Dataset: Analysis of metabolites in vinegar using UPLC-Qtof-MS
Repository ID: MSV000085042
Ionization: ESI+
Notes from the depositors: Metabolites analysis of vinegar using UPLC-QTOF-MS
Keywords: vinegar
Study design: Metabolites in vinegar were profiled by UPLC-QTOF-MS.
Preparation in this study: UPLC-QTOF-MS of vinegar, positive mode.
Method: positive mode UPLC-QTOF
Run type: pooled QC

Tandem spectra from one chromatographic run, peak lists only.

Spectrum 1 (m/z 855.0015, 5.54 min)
186.995 10
268.999 100
270.000 4
316.924 5
351.002 15
398.921 10
433.005 86
434.017 6
480.928 15
515.008 58
516.008 5
538.964 13
562.937 18
597.016 6
620.978 24
630.921 4
644.935 4
702.978 43
703.981 5
712.911 4
784.982 68
785.975 5

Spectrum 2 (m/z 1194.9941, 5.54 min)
433.007 6
515.010 14
597.010 7
679.014 9
761.015 14
784.979 6
843.018 15
866.990 24
925.030 13
948.987 44
1007.021 5
1030.993 100
1112.998 57
1195.004 15

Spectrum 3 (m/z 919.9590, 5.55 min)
186.994 18
268.999 100
292.960 8
433.006 10
480.926 14
562.934 26
632.953 4
644.938 44
673.954 10
714.960 39
715.459 7
726.931 10
755.960 74
756.464 17
796.966 74
797.468 16
837.966 30
838.464 9
914.903 6

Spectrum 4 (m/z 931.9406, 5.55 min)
186.993 9
268.998 41
292.961 7
685.940 11
714.958 6
726.943 42
727.443 8
755.960 11
767.943 72
768.441 19
796.969 17
797.460 5
808.943 100
809.452 22
837.971 5
849.949 51
850.445 18
890.968 4

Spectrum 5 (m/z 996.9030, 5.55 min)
268.996 6
586.888 5
668.894 16
726.942 6
750.902 38
767.945 12
768.442 5
808.942 19
832.901 79
849.941 11
873.908 18
914.906 100
915.428 5
955.907 8
996.912 22

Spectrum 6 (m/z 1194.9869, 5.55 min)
433.006 5
515.011 9
679.016 4
784.989 5
843.023 13
866.984 19
925.021 4
948.986 38
1007.023 10
1030.994 100
1112.995 49

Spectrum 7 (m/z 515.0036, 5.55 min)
104.991 15
186.995 73
268.999 100

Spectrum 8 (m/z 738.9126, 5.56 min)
128.952 5
186.995 6
268.999 100
351.001 19
433.006 82
515.007 21

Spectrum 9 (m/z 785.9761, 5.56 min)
104.992 6
128.952 8
186.993 17
268.998 48
270.003 5
292.959 48
293.961 14
374.964 32
375.967 20
456.967 45
457.970 52
538.969 56
539.971 100
620.976 14
621.975 49
644.935 4
703.975 12
726.931 6
750.896 7

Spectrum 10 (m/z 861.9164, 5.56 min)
128.952 19
186.996 20
268.998 80
292.959 50
293.966 11
374.964 26
375.967 20
456.969 42
457.966 37
538.965 28
538.996 8
539.978 73
615.904 9
620.972 9
621.951 10
621.976 27
656.921 44
657.417 15
697.913 100
703.979 13
726.945 10
738.919 71
739.429 16
779.910 35
779.932 21
780.413 11
808.940 15
832.899 11

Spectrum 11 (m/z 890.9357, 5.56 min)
268.999 14
480.923 9
562.928 28
644.933 83
685.940 11
726.939 100
727.441 4
767.945 23
768.442 7
808.939 52

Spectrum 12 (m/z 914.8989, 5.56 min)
269.000 10
480.937 4
562.928 19
586.886 16
644.932 41
668.894 60
685.945 10
709.908 7
726.937 51
750.902 100
767.940 19
791.905 22
792.404 6
808.946 27
832.900 71
833.409 6
873.895 7

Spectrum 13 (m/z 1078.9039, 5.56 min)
668.898 9
750.894 19
832.901 31
873.924 5
914.903 72
955.906 15
996.911 100
997.415 7
1037.901 8
1037.932 11
1038.404 6
1078.916 45

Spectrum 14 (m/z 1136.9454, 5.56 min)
269.000 7
808.939 13
890.948 31
931.944 8
972.952 87
973.450 4
996.920 5
1013.957 30
1014.459 12
1054.953 100
1055.460 12
1095.964 17
1096.460 10
1136.955 38

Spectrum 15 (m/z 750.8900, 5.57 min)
128.953 6
164.026 4
268.999 4
422.882 13
504.891 64
545.881 5
586.891 100
668.898 21

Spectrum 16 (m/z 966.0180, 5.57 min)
268.997 24
292.958 4
351.000 5
433.004 29
456.963 7
515.009 64
516.017 4
538.967 21
597.012 33
620.972 55
679.011 25
679.036 8
680.016 4
702.977 94
761.016 33
784.975 100
843.026 44
866.982 57
925.009 9
925.036 8
926.021 4
948.988 9

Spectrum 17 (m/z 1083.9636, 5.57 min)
268.998 25
433.003 7
726.936 9
767.948 9
796.956 9
808.943 25
837.964 22
838.463 7
849.942 14
850.444 6
878.968 52
879.464 13
890.945 19
919.971 100
920.471 27
931.954 4
960.971 98
961.473 28
972.949 5
1001.973 54
1002.472 21
1042.980 18
1043.486 7

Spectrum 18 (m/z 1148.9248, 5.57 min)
268.998 10
433.000 6
515.015 5
837.962 4
878.965 14
902.936 7
919.973 29
920.460 8
943.920 14
960.965 23
961.471 8
984.933 29
985.435 11
1001.969 18
1002.475 6
1025.938 53
1026.436 19
1043.458 6
1066.933 100
1067.422 32
1078.907 4
1107.933 77
1108.441 31
1119.943 5
1148.934 26

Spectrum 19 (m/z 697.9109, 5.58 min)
104.990 29
128.951 100
186.996 24
268.996 43
292.961 51
311.007 9
533.924 12
620.977 4
692.863 69

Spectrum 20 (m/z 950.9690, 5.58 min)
433.003 9
515.007 24
562.935 11
597.010 16
622.977 5
644.934 38
679.020 13
704.983 12
726.939 100
742.967 8
761.020 6
786.989 14
808.945 98
824.975 6
868.986 9
890.947 51

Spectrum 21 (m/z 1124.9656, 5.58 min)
268.998 16
433.002 7
515.010 6
796.964 4
837.959 5
878.963 14
879.476 6
890.958 4
919.967 51
920.468 11
931.951 13
960.973 80
961.475 26
972.948 16
1001.978 100
1002.469 32
1004.956 5
1013.959 14
1014.457 5
1042.981 64
1043.471 17
1043.507 6
1054.958 8
1055.436 5
1083.980 11
1084.484 4
1095.969 4

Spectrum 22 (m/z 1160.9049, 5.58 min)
268.996 6
832.901 9
878.976 7
914.898 13
919.964 8
960.967 17
996.911 50
1001.973 24
1002.471 10
1037.912 7
1042.962 19
1043.461 6
1078.908 100
1079.417 6
1119.912 19
1120.422 8
1160.922 85

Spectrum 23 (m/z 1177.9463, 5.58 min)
268.996 4
931.946 8
972.943 21
973.447 5
996.906 6
1013.953 49
1014.462 12
1054.957 83
1055.457 38
1078.914 12
1095.960 100
1096.462 30
1096.508 4
1119.927 7
1136.960 59
1137.462 22
1160.893 5
1160.946 7
1177.945 9

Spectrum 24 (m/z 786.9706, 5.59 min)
128.953 8
268.999 6
292.958 9
316.922 6
374.965 4
398.926 25
414.956 4
456.966 6
458.973 6
480.929 70
496.958 13
538.964 6
540.976 11
562.932 100
578.963 12
622.977 9
644.936 92
726.939 11

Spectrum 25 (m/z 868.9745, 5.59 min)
398.926 4
480.929 20
538.966 6
540.975 11
562.931 43
578.961 7
620.971 6
622.981 12
644.935 100
660.963 8
704.983 9
726.939 74
742.970 4
808.943 19

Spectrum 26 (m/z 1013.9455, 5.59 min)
268.999 18
433.006 12
515.010 57
597.011 26
679.014 90
761.018 47
767.932 5
767.957 7
808.942 37
809.440 8
843.020 78
849.951 71
850.450 22
890.945 100
891.454 32
925.031 14
931.954 82
932.448 22
972.959 25
973.459 9
1006.999 6

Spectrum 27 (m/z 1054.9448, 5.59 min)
268.998 8
726.943 16
808.941 39
849.947 21
890.950 96
891.453 9
931.952 47
932.459 15
972.950 100
973.453 11
1013.955 12
1014.452 6
1054.950 23

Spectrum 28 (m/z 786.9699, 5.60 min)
104.992 24
186.995 33
268.996 11
292.963 8
316.922 6
398.925 21
456.967 6
458.972 6
480.928 59
496.959 11
538.969 5
539.975 4
540.975 13
562.932 100
578.961 10
622.978 7
644.936 87
726.940 8

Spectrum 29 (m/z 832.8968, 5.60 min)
268.996 9
292.961 8
398.922 9
480.930 33
496.953 5
504.889 19
538.968 5
540.971 8
562.931 53
586.896 79
622.971 5
644.934 47
668.895 100
685.929 4
726.944 11
750.903 52
832.905 5

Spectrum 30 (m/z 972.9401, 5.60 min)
268.998 9
562.931 5
644.933 23
726.938 56
767.942 11
808.944 100
809.454 4
849.947 34
850.448 9
890.949 79
891.446 5
931.954 5
972.948 10

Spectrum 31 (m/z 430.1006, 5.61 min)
125.021 19
147.004 23
184.096 100
229.010 10
311.013 8

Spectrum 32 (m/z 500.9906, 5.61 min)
104.991 31
128.953 9
146.997 8
172.979 9
184.093 39
186.994 100
229.006 6
254.983 31
269.001 84
446.841 16

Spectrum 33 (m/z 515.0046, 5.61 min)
104.992 16
186.995 71
269.000 100

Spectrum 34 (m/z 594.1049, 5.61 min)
104.991 16
184.094 6
186.995 57
268.999 100
311.009 20

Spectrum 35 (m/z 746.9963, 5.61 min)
186.995 18
269.000 100
351.000 4
433.006 15

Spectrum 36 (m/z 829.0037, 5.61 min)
128.952 9
186.994 11
254.983 10
268.998 59
351.001 14
418.991 48
433.004 79
500.991 51
515.007 100
533.914 9
582.993 17
583.020 4
597.029 26
604.976 13
656.909 14
664.980 14
679.011 9
686.962 18
697.928 18
738.911 22
791.903 5

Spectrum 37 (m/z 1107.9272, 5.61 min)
433.007 12
515.001 27
597.009 29
679.016 40
761.021 92
843.027 100
861.925 4
902.923 8
903.439 6
925.027 72
925.078 5
943.937 28
944.435 10
984.933 54
985.443 21
1007.025 26
1007.064 5
1025.936 75
1026.441 30
1066.940 70
1067.444 23
1089.031 9

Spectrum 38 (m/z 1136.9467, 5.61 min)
268.999 8
784.983 4
808.947 14
866.982 13
890.949 33
931.950 8
948.991 19
972.953 83
973.450 6
1013.953 29
1014.463 13
1030.990 13
1054.960 100
1055.461 14
1095.967 24
1096.461 11
1112.988 4
1136.961 42

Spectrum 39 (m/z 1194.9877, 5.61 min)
433.007 8
515.012 14
597.009 5
679.015 4
784.982 5
866.988 24
948.994 42
972.946 8
1030.995 100
1054.959 12
1113.001 54
1136.957 5
1195.002 13

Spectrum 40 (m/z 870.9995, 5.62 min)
504.907 5
520.926 6
562.937 15
586.898 26
602.930 21
644.944 23
645.929 5
646.922 5
646.944 14
668.899 100
684.934 26
684.963 18
726.945 18
728.955 30
750.905 87
766.939 22
808.976 5
810.945 6

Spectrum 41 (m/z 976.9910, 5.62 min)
268.997 47
433.008 28
515.011 62
562.912 16
586.891 40
586.921 17
597.015 15
646.938 50
668.890 63
668.915 27
684.918 19
684.951 15
726.935 37
728.944 17
750.882 38
750.909 59
766.931 38
774.856 31
790.882 13
790.903 39
810.930 22
832.932 21
834.954 15
856.867 100
872.895 48
916.907 27
920.968 14
948.993 18

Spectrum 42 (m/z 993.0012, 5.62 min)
186.996 25
251.981 9
268.998 84
419.002 10
433.005 48
500.993 15
515.001 100
515.035 21
516.014 15
546.024 11
583.000 26
597.015 36
664.989 45
665.011 56
679.002 16
679.019 70
747.009 82
761.015 30
828.945 10
829.000 78
829.031 34
834.910 43
843.040 26
856.847 13
856.881 13
872.866 30
911.005 17
916.878 17

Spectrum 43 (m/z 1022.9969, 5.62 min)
186.994 17
268.998 61
311.015 10
350.998 14
432.996 16
433.013 72
433.992 8
515.009 100
516.006 7
516.027 6
596.989 16
597.015 27
620.974 12
679.016 61
747.000 13
761.005 13
761.040 15
784.977 24
829.016 48
842.989 20
843.028 28
866.972 48
867.012 14
899.995 8
900.912 11
948.974 26
948.991 33
962.823 42

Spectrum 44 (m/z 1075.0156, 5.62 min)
186.993 14
269.000 100
433.015 53
515.015 78
515.998 25
582.985 25
596.985 20
597.010 25
664.993 34
679.007 58
747.014 47
761.014 38
784.972 23
828.967 16
829.020 78
843.018 80
850.995 16
869.950 20
907.961 21
910.989 46
911.027 19
911.066 17
948.998 17
993.037 39
993.451 13
1014.983 22
1030.991 18
1066.958 18

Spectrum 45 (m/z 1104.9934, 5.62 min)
187.001 9
269.002 40
350.991 5
433.004 44
515.013 100
516.016 6
597.026 26
620.978 11
679.027 26
680.009 6
747.008 9
761.020 27
785.007 10
842.995 10
843.034 27
925.018 8
925.061 17
940.879 7
941.465 7
948.994 27
962.849 7
1004.330 9
1007.041 9
1030.982 45
1031.035 6
1044.844 26
1044.892 5
1082.920 6

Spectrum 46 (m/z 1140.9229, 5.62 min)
268.998 14
433.002 16
434.006 5
515.006 21
597.015 15
679.031 6
761.015 6
843.011 4
843.041 6
915.921 7
916.912 5
938.861 8
938.892 12
948.996 17
998.907 14
1002.481 6
1020.879 100
1031.002 18
1031.991 13
1036.907 30
1043.977 4
1080.886 18
1080.926 14
1080.957 5
1096.942 5
1112.965 4
1125.484 6

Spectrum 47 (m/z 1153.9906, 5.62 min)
268.998 29
351.003 7
433.008 59
434.004 5
515.009 98
516.009 8
597.012 27
679.019 13
761.014 6
784.985 9
843.023 7
866.982 24
908.004 5
908.500 5
948.993 70
949.498 5
949.981 9
990.002 19
990.495 11
1030.999 100
1031.989 11
1041.963 4
1071.993 10
1072.490 5
1112.975 18
1113.008 56
1114.002 11
1136.962 7

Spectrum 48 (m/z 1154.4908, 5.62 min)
268.998 40
433.006 60
434.012 7
515.010 100
516.009 12
597.016 25
761.022 8
784.978 18
866.987 28
867.991 8
908.488 15
948.998 66
949.510 8
949.973 9
949.995 13
950.988 7
990.006 12
990.481 7
990.518 10
990.997 11
1030.992 86
1031.511 8
1031.988 44
1071.984 9
1072.506 15
1112.996 52
1114.000 33
1115.013 10

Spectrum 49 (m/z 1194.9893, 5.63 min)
433.006 8
515.010 17
597.017 5
679.020 6
784.984 6
843.023 11
866.987 22
925.023 4
948.992 41
1007.033 8
1030.993 100
1112.997 55
1194.999 12

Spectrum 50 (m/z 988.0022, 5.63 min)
186.994 11
269.000 69
270.007 11
351.000 19
433.004 58
434.012 21
515.006 100
516.020 32
596.993 12
597.024 32
643.994 19
679.018 44
761.009 46
761.050 11
762.023 25
785.982 16
805.985 19
843.021 65
844.036 12
844.066 12
856.890 14
886.889 25
897.861 20
906.461 12
927.898 34
948.988 18
949.032 17
950.005 24

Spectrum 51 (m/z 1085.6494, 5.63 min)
186.995 11
268.999 73
433.002 69
515.016 100
516.008 16
597.007 20
679.009 20
761.008 12
843.020 11
880.473 23
880.969 10
919.972 19
920.984 15
921.467 23
921.963 31
960.984 11
961.470 15
962.472 37
962.977 19
967.028 9
1001.962 20
1001.981 20
1002.476 16
1003.481 13
1003.994 29
1042.982 30
1083.969 31
1083.995 23
